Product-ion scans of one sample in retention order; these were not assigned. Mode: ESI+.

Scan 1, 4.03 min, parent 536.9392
263.1234 999
129.0742 446
169.1108 363
70.0301 340
226.1374 335
120.0530 287
110.0429 220
535.3251 213
84.0470 182
116.0416 175
217.1165 167
264.1262 160
389.1760 159
102.0241 153

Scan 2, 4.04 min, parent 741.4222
283.0958 999
263.1247 835
380.1540 721
120.0526 699
70.0297 524
255.0961 519
171.0550 495
360.1822 490
86.0642 436
189.0665 398
129.0752 366
183.1276 357
155.0567 334
127.0598 320

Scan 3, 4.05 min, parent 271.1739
271.1740 999
130.9742 249
148.9869 187
167.0009 75
176.9868 70
211.1257 54
112.9616 44
197.1132 38
159.0913 36
134.9697 35
70.0295 33
137.0689 31
241.0812 30

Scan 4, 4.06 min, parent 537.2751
263.1234 999
129.0744 553
70.0294 464
169.1109 424
226.1379 379
120.0528 344
136.0490 265
116.0421 213
535.3250 211
326.1576 205
110.0411 202
264.1278 185
84.0474 181
389.2103 169

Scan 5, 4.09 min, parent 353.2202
353.2205 999
259.1543 302
351.2057 240
203.0884 176
193.0748 149
335.2043 133
110.0422 129
270.1704 114
130.9760 112
208.0923 108
254.1049 105
185.1125 97
148.9867 83
98.0287 78

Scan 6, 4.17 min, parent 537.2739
263.1235 999
129.0758 790
169.1116 452
70.0302 370
120.0523 324
229.1364 313
136.0499 289
217.1170 268
226.1377 257
110.0422 245
535.3221 245
245.1123 233
264.1277 229
196.1128 222

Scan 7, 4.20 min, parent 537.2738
263.1235 999
129.0749 750
70.0295 396
169.1105 341
197.1087 302
120.0528 287
326.1611 264
136.0497 262
84.0473 259
217.1127 248
226.1391 228
181.0773 207
227.0847 179
389.1732 173

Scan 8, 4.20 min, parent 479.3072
183.0553 999
184.0563 180
461.2964 152
120.0520 111
293.1726 110
155.0569 106
129.0751 97
110.0435 78
70.0299 77
86.0634 72
479.3052 68
165.0435 66
462.2988 60
294.1601 59

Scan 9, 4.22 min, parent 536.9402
263.1237 999
129.0760 404
169.1104 280
70.0295 244
217.1163 216
120.0527 207
226.1389 202
197.1089 198
535.3268 165
389.1737 160
326.1584 154
240.1162 140
84.0461 138
136.0508 137

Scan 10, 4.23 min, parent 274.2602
274.2594 999
256.2502 225
106.0553 115
88.0434 105
102.0608 94
130.9752 71
155.0635 59
218.0935 55
257.2518 55
91.0241 53
230.2334 43
144.0206 41
212.1068 39
213.1113 39

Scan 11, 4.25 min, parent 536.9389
263.1246 999
129.0743 436
70.0297 415
169.1108 323
120.0530 261
136.0502 252
391.2043 234
264.1296 208
84.0492 202
240.1200 188
535.3285 188
326.1613 179
369.1504 177
226.1374 177

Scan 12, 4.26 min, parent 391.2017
391.2010 999
389.2105 175
258.0064 54
239.9967 44
84.0498 30
129.0733 26
130.9741 26
93.0385 19
110.0408 19
120.0528 18
209.0408 17
123.0551 16
373.1711 16
167.0653 15

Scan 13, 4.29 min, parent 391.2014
391.2013 999
389.2117 191
130.9736 52
120.0531 46
70.0291 37
129.0739 28
209.0429 27
145.0767 26
166.0327 25
110.0418 23
239.9931 20
136.0900 19
373.1737 19
155.0556 19

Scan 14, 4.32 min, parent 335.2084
335.2084 999
333.1571 169
317.1985 81
110.0458 78
120.0530 57
81.0358 46
130.9767 45
231.0786 45
239.1354 43
93.0363 41
95.0548 40
109.0706 36
174.1052 35
84.0484 34

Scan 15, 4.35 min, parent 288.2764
288.2766 999
106.0567 498
113.0297 106
88.0437 103
130.9801 90
120.0545 87
105.0402 85
70.0279 72
110.0422 68
93.0369 67
240.1168 67
109.0710 67
270.2632 65
95.0539 61

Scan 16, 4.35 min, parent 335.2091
335.2097 999
333.1564 246
147.0921 86
109.0724 71
189.0673 68
333.1902 68
130.9760 66
321.2456 65
107.0571 61
198.0489 61
130.0386 55
239.1332 55
120.0530 54
148.9896 54

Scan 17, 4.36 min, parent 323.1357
323.1364 999
251.1118 318
148.9852 181
130.9727 113
98.9527 107
120.0533 62
147.0927 54
154.9178 54
118.0370 51
119.0590 51
133.0393 51
161.0731 49
110.0386 49
136.9056 48

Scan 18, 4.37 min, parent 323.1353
323.1348 999
251.1100 295
110.0435 101
130.9736 88
148.9860 81
98.9500 66
107.0560 66
246.9653 64
195.0644 64
205.0185 59
167.0008 54
150.0664 50
108.0500 46
211.1257 45

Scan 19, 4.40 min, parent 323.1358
323.1349 999
251.1092 433
148.9879 155
120.0521 104
130.9762 70
129.0749 68
252.1140 57
167.0004 54
110.0388 47
211.1258 47
123.0532 37
151.0507 37
137.0675 35
109.0364 34

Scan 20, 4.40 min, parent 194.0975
134.0334 999
151.0379 970
150.0305 348
154.0490 184
166.0626 183
179.0732 135
70.0295 110
169.1095 93
98.0298 92
124.0851 87
152.0408 62
135.0398 55
107.0412 49
164.0469 47

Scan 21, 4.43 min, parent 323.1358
323.1339 999
251.1098 410
130.9746 112
110.0422 76
129.0779 72
120.0514 72
148.9854 68
252.1143 68
107.0566 67
205.0185 61
98.9422 58
165.0677 47
233.0216 47
204.9882 45

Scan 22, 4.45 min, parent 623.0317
540.0040 999
623.0317 837
477.9858 405
558.0154 336
393.9639 262
475.9895 235
455.9820 207
413.9710 161
415.9663 145
331.9445 138
351.9504 101
541.0063 88
289.9308 69
457.9784 64

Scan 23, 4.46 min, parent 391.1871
391.1888 999
374.1826 906
359.1585 506
211.0597 354
375.1859 276
335.1225 185
318.1179 116
360.1625 110
389.2147 104
227.0541 92
376.1832 83
154.9908 80
147.0546 67
195.0612 60

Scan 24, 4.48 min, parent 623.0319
540.0036 999
623.0312 825
477.9851 379
558.0155 339
393.9631 248
475.9890 223
455.9820 202
413.9706 147
415.9662 144
331.9441 127
351.9501 98
541.0067 89
457.9785 70
289.9297 67

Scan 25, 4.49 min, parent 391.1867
374.1830 999
391.1883 932
359.1593 514
211.0609 348
375.1846 274
335.1212 230
360.1613 140
318.1185 126
389.2096 121
227.0567 99
376.1872 93
195.0623 69
154.9919 54
336.1277 52

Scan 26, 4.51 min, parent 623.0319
540.0037 999
623.0314 825
477.9849 394
558.0147 338
393.9632 255
475.9894 231
455.9827 210
413.9709 167
415.9653 147
331.9442 140
351.9511 95
541.0051 86
289.9303 77
457.9782 65

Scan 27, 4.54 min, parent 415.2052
119.0574 999
135.0539 134
120.0610 117
107.0559 106
91.0224 52

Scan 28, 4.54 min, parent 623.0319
540.0032 999
623.0314 892
477.9852 388
558.0145 329
475.9893 223
393.9631 215
455.9822 182
415.9658 153
413.9707 137
331.9435 119
351.9506 89
541.0062 85
289.9309 68
457.9786 65

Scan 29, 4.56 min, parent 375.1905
375.1901 999
358.1872 943
343.1630 594
359.1906 270
211.0601 183
344.1666 172
319.1252 107
179.0311 84
302.1217 66
360.1878 59
154.9921 49
195.0637 45

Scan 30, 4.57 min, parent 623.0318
540.0038 999
623.0308 904
477.9846 376
558.0150 349
393.9631 218
475.9892 211
455.9821 192
415.9664 138
413.9708 133
331.9430 117
351.9506 89
541.0080 77
457.9785 61
289.9308 53

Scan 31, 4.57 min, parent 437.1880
437.1870 999
397.1736 635
415.1844 148
398.1760 145
375.1886 101
421.1809 45
358.1871 44
416.1879 36
399.1733 33
129.0759 33
303.1086 30

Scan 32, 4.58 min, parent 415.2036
119.0573 999
120.0604 141
135.0542 117
107.0547 97
91.0222 69

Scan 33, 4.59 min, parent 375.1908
358.1872 999
375.1908 883
343.1631 723
359.1906 293
344.1664 203
211.0601 194
319.1255 113
179.0307 108
302.1215 79
360.1867 59
195.0635 54
154.9921 53
345.1628 44
287.0965 42

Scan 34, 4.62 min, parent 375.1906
358.1870 999
375.1905 963
343.1630 697
359.1903 271
211.0601 203
344.1663 192
319.1248 112
179.0315 102
302.1207 76
360.1865 64
154.9924 52
195.0639 48
345.1641 45
287.0972 41

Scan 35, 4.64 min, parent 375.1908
358.1871 999
375.1904 966
343.1631 880
359.1899 273
211.0605 242
344.1662 241
179.0307 115
319.1229 101
302.1217 94
154.9930 91
287.0966 77
195.0632 64
148.9876 62
360.1860 59

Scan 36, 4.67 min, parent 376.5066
358.1883 999
148.9884 376
130.9751 369
223.0298 362
343.1632 334
120.0533 271
319.1218 265
129.0759 192
359.1889 175
211.0607 157
318.2325 154
84.0469 139
154.9879 123
91.0229 111

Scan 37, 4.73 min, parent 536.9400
461.1822 999
263.1242 549
129.0762 252
120.0539 226
479.1947 205
169.1110 197
70.0297 176
226.1385 172
462.1841 148
110.0424 119
217.1152 115
115.0582 113
155.0564 113
443.1729 112

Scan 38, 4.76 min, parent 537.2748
461.1842 999
479.1933 357
462.1884 236
263.1242 113
443.1699 93
480.1993 69
423.1718 43
197.1077 40

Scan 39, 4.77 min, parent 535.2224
461.1829 999
479.1946 284
462.1860 275
405.1540 257
443.1709 164
533.3761 161
129.0768 158
423.1659 156
263.1241 143
70.0298 105
463.1833 104
120.0514 97
480.1982 75
84.0480 70

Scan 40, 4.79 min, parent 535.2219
461.1850 999
443.1722 272
479.1916 263
462.1865 258
405.1566 184
423.1675 168
263.1243 166
84.0481 165
533.3795 152
129.0757 119
169.1106 88
70.0300 81
217.1149 79
226.1370 79

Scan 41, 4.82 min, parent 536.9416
461.1827 999
443.1725 362
263.1233 291
479.1946 216
462.1844 194
129.0760 151
169.1112 141
136.0507 137
70.0298 124
264.1289 119
226.1377 106
84.0477 106
120.0542 87
240.1181 82

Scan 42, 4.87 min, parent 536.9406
461.1837 999
263.1240 413
479.1991 274
443.1736 220
462.1874 209
169.1105 164
226.1384 125
463.1924 99
534.3823 99
129.0749 92
116.0435 87
264.1273 81
166.0630 79
181.0769 74

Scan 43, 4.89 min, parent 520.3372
184.0524 999
104.0766 186
520.3356 152
86.0633 97
185.0564 74
124.9722 71
335.1789 70
110.0429 55
502.3245 55

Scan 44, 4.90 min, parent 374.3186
255.2176 999
256.2214 281
130.9752 170
148.9859 142
166.9980 87
211.0567 66
223.0306 62
358.1935 58
129.0730 48
98.9455 43

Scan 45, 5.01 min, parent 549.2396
475.1990 999
414.2295 347
476.2062 300
493.2094 284
457.1884 277
547.3571 268
419.1715 220
229.1372 210
146.9528 163
458.1901 151
547.2133 122
211.1270 122
437.1817 118
401.1659 117

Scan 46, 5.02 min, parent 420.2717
179.0159 999
312.2419 241
119.9830 190
196.0442 174
148.9875 119
130.9738 117
106.9860 110
266.2325 99
344.2150 85
242.2315 81
299.2450 81
88.9733 80
313.2433 76
133.0054 64

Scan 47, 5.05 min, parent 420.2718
179.0159 999
119.9836 215
196.0437 210
312.2421 203
130.9746 162
299.2454 119
148.9868 114
122.0000 107
180.0175 99
106.9870 91
242.2322 89
266.2332 72
344.2147 67
160.0203 66

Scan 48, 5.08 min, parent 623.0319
540.0033 999
623.0317 759
477.9851 362
558.0146 326
393.9625 253
475.9889 238
455.9822 212
413.9707 160
415.9661 136
331.9429 122
351.9499 88
541.0054 81
289.9305 77
457.9793 66

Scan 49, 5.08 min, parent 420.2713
179.0156 999
312.2415 298
130.9755 259
196.0437 218
148.9867 215
119.9839 200
167.0011 156
122.0003 145
180.0214 128
299.2452 102
88.9713 96
106.9854 96
114.0081 95
178.0314 80

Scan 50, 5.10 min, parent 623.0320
540.0035 999
623.0315 823
477.9853 414
558.0148 336
393.9633 247
475.9895 238
455.9827 218
413.9706 154
415.9663 151
331.9440 137
351.9509 89
541.0076 87
289.9293 72
457.9791 68

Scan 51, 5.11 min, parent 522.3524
184.0524 999
104.0769 206
124.9724 137
86.0637 105
355.2090 68
519.3231 54
522.3536 45
185.0580 42
337.2003 41
339.2826 41

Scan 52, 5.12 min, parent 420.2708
130.9754 999
148.9884 717
166.9997 315
112.9626 181
211.1237 141
116.9566 118
179.0196 109
393.9640 104
129.0772 94
310.9926 89
352.9412 84
247.9212 82

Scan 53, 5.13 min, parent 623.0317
540.0037 999
623.0311 852
477.9854 406
558.0145 319
393.9631 255
475.9908 223
455.9816 197
413.9706 142
415.9660 140
331.9434 137
351.9507 103
541.0060 95
289.9307 78
457.9794 61

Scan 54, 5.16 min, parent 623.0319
540.0037 999
623.0314 774
477.9855 377
558.0148 343
393.9638 233
475.9883 221
455.9832 198
413.9705 145
415.9662 140
331.9429 122
541.0057 79
289.9301 73
351.9511 73
291.9250 52

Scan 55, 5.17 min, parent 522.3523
184.0524 999
104.0772 186
194.9854 148
327.2781 148
86.0624 117
84.0476 100
519.3331 84
339.2831 83
130.9747 75
124.9738 73
129.0735 69
171.0506 67
148.9902 66
185.0605 63

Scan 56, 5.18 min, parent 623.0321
540.0034 999
623.0313 790
477.9854 396
558.0148 340
393.9627 248
475.9900 241
455.9832 207
415.9663 158
413.9710 155
331.9430 134
541.0068 99
351.9506 89
289.9306 86
457.9787 68

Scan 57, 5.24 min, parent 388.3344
283.2497 999
132.0764 493
284.2539 180
114.0612 105
148.9879 91
388.3303 84
88.0420 62
225.0266 54
130.9750 52
150.0895 46
136.0492 44

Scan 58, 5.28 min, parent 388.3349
283.2498 999
132.0758 745
225.0275 249
284.2538 207
299.0490 196
388.3366 133
223.0462 120
114.0612 94
150.0865 74
88.0436 58
70.0292 57
226.0263 52
130.9737 50
167.0352 49

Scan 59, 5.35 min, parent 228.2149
228.2142 999
88.0421 122
102.0610 102
148.0605 44
114.0638 43
130.0936 40
181.0723 34

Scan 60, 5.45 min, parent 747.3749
747.3762 999
194.9807 86
579.5396 60
353.1504 54
263.1250 44
361.6597 43
479.2444 41
131.0061 41
467.2032 37

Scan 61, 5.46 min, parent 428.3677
309.2663 999
310.2691 254
428.3672 66
324.3135 63
135.0885 46
311.2829 45
129.0748 44

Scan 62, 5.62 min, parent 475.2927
251.0309 999
307.0975 852
363.1626 671
364.1668 229
308.1007 187
252.0349 165
419.2281 54
473.3395 41

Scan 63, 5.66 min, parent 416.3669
311.2829 999
132.0751 755
312.2855 312
416.3649 173
114.0626 106
150.0874 75
133.0794 60
251.0311 53

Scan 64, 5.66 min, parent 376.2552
145.0764 999
119.0573 470
159.0934 435
117.0421 243
131.0587 198
86.0273 155
146.0796 133
376.2559 76
120.0603 65
157.0778 63
160.0969 63
185.1115 52
91.0229 48
171.0935 46

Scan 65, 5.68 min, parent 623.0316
540.0032 999
623.0318 784
477.9854 383
558.0157 314
393.9634 235
475.9892 231
455.9819 205
413.9698 156
415.9650 146
331.9440 133
541.0058 88
351.9508 79
289.9309 78
457.9783 72

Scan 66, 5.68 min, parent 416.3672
311.2829 999
132.0752 841
312.2850 233
416.3663 161
114.0621 80
150.0884 72
88.0435 67
251.0292 54
133.0786 50

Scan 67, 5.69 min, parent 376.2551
145.0761 999
119.0573 763
159.0933 545
117.0416 265
131.0586 196
86.0270 177
146.0788 148
160.0962 106
376.2557 68
185.1123 58
91.0226 49
129.0428 48
120.0599 43
118.0445 41

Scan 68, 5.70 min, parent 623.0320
540.0035 999
623.0316 768
477.9854 377
558.0153 345
393.9632 248
475.9894 239
455.9832 210
413.9700 164
415.9659 153
331.9433 129
351.9510 90
541.0068 89
289.9297 76
457.9798 71

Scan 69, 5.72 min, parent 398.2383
398.2370 999
396.2235 53
69.0338 44
86.0643 42

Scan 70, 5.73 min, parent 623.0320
540.0034 999
623.0315 827
477.9849 376
558.0154 348
475.9899 232
393.9639 222
455.9818 214
413.9699 167
331.9439 128
415.9663 123
351.9508 85
541.0067 83
289.9304 70
457.9798 62

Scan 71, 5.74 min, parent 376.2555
145.0763 999
119.0573 919
159.0934 497
117.0411 273
131.0590 203
86.0277 186
146.0797 129
120.0612 97
376.2552 76
91.0215 72
160.0949 65
204.1569 55
118.0447 46

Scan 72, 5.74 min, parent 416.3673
311.2831 999
132.0755 803
312.2860 207
416.3659 145
114.0627 111
150.0880 99
88.0433 84
133.0798 61

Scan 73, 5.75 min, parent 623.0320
540.0038 999
623.0323 777
477.9850 355
558.0146 313
393.9636 240
475.9890 222
455.9830 201
413.9709 159
415.9658 155
331.9435 128
541.0057 86
351.9520 76
289.9292 70
457.9785 61

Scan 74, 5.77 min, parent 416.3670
311.2826 999
132.0756 976
312.2859 348
416.3633 202
150.0882 74
114.0626 66
119.0564 63
88.0427 48

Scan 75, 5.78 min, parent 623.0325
540.0038 999
623.0320 799
477.9850 405
558.0157 355
475.9895 266
393.9641 237
455.9827 209
413.9709 169
415.9655 165
331.9437 126
351.9513 104
541.0067 95
289.9309 90
457.9784 58

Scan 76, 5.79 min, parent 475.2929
251.0307 999
307.0983 932
363.1635 762
364.1668 225
308.1007 221
252.0341 179
147.0915 52

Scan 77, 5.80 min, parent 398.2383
398.2362 999

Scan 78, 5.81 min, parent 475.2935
251.0312 999
307.0973 961
363.1630 659
308.1006 194
364.1671 171
252.0355 170
269.0447 40

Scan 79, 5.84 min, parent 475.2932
251.0315 999
307.0976 783
363.1629 551
308.1003 188
364.1666 174
252.0358 148

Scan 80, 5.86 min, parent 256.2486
256.2476 999
102.0607 138
88.0432 123
116.0776 30
172.1458 26
74.0262 23
130.0969 18
111.0539 17

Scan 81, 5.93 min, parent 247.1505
124.0589 999
148.0617 282
120.0518 247
107.0301 149
154.0485 130
125.0669 77
70.0310 74
153.0414 69
95.0540 54

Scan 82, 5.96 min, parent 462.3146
462.3149 999
350.1840 185
459.3474 93
333.1568 54
299.0524 46

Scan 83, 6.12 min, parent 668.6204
283.2495 999
311.2833 941
668.6208 310
312.2880 264
284.2522 223

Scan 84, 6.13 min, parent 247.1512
124.0591 999
154.0488 273
120.0530 271
148.0634 234
165.0911 220
98.0297 184
103.0235 74
107.0313 52

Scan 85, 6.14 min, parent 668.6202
283.2495 999
311.2824 947
284.2532 275
312.2876 262
668.6190 229

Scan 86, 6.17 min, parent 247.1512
124.0596 999
120.0526 314
148.0618 307
154.0512 181
165.0894 110
98.0305 100
103.0233 90
107.0308 81
149.0634 75
153.0419 55
172.0890 55
93.0374 48

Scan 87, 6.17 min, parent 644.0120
641.4091 999
283.2513 566
642.4117 439
311.2831 135
284.2556 103
255.2188 94
641.5853 68
256.2140 46

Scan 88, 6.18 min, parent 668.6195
283.2494 999
311.2831 960
312.2865 237
668.6167 223
284.2531 215
666.5983 41

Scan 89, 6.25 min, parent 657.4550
657.4548 999
283.2500 127
311.2838 70
654.4082 70
297.2699 61
360.1816 55
269.2354 54
655.6161 43
654.5949 40
655.4135 40
136.0372 27
370.3289 27
263.1271 26
312.2785 20

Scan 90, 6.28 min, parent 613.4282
613.4260 999
305.0962 37

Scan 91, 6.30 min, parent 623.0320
540.0038 999
623.0314 874
477.9855 402
558.0150 353
475.9894 251
393.9631 245
455.9819 205
413.9703 156
331.9432 140
415.9666 136
541.0051 99
457.9770 90
351.9497 90
289.9306 77

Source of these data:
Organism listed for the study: Skin microbe isolates
Mass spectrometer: impact HD
Run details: medium: TSB; extract: SPE HLB, 100% MeOH elution; material: culture extract of skin isolate; setting: human skin isolate
Title: Human Skin Microbiome Isolates
